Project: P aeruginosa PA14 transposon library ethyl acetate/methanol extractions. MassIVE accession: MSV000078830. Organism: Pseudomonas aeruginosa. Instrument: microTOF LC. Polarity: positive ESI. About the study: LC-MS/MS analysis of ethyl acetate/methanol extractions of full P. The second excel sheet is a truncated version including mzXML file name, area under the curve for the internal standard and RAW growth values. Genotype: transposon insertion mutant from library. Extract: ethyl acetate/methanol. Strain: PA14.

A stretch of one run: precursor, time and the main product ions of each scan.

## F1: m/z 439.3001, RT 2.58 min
70.0686 1550, 86.0988 1163, 116.0708 963, 183.1490 8433, 211.1444 6714, 212.1474 818, 229.1550 10000, 230.1581 1422, 326.2088 7939, 327.2124 933

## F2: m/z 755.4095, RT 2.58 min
86.0973 830, 184.1051 943, 212.1026 8813, 213.1068 894, 229.1558 10000, 309.1499 816, 343.1960 749, 440.2512 8374, 441.2543 1653, 527.2488 862

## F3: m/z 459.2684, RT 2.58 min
70.0712 375, 98.0655 428, 126.0562 506, 169.1350 2488, 197.1268 1509, 263.1392 10000, 264.1425 954, 360.1902 6753, 361.1947 1120, 364.2177 472

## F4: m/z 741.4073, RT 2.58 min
120.0795 2585, 183.1484 3845, 217.1346 2244, 230.1112 10000, 245.1279 2671, 337.2236 3911, 365.2170 4529, 484.2971 5684, 485.2925 3013, 512.2837 8716

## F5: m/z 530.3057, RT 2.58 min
120.0795 1285, 127.0863 2335, 155.0790 4065, 217.1293 1029, 229.1557 10000, 230.1599 1533, 245.1292 936, 284.1383 1389, 286.1741 1008, 383.2246 988

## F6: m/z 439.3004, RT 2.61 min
70.0665 892, 86.0979 1194, 116.0732 983, 183.1500 8843, 184.1540 539, 211.1449 10000, 212.1462 1021, 229.1548 4214, 324.2277 565, 326.2075 2075

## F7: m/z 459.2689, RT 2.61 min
70.0686 706, 169.1379 2111, 195.1122 676, 197.1296 2100, 251.1388 426, 263.1385 10000, 264.1416 1143, 360.1928 5596, 361.1999 1003, 364.2300 455

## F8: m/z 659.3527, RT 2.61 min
141.1025 1851, 169.0966 2277, 217.1359 1410, 227.1023 6401, 229.1214 1688, 245.1174 1381, 316.1635 1732, 344.1809 10000, 345.1829 1439, 491.2486 1131

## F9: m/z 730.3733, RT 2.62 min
70.0671 577, 147.1149 931, 217.1306 2856, 226.1540 1439, 227.1491 677, 244.1656 10000, 245.1676 654, 257.0786 547, 340.1296 1478, 488.2850 2487

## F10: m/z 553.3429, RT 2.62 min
167.1108 787, 183.1523 1620, 200.1474 1129, 211.1436 1248, 229.1555 9775, 230.1523 1471, 244.1318 1115, 309.1428 773, 326.2054 10000, 327.2093 1338

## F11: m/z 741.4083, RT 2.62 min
155.0827 4006, 183.1494 3608, 230.1137 10000, 231.1127 2252, 245.1269 5396, 337.2177 3145, 365.2209 3674, 439.2858 2252, 484.2863 4768, 512.2974 5830

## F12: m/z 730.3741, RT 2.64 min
70.0663 506, 147.1125 1614, 167.0819 784, 217.1326 1892, 226.1554 1218, 244.1659 10000, 245.1622 1327, 340.1313 1614, 459.2027 493, 488.2841 940
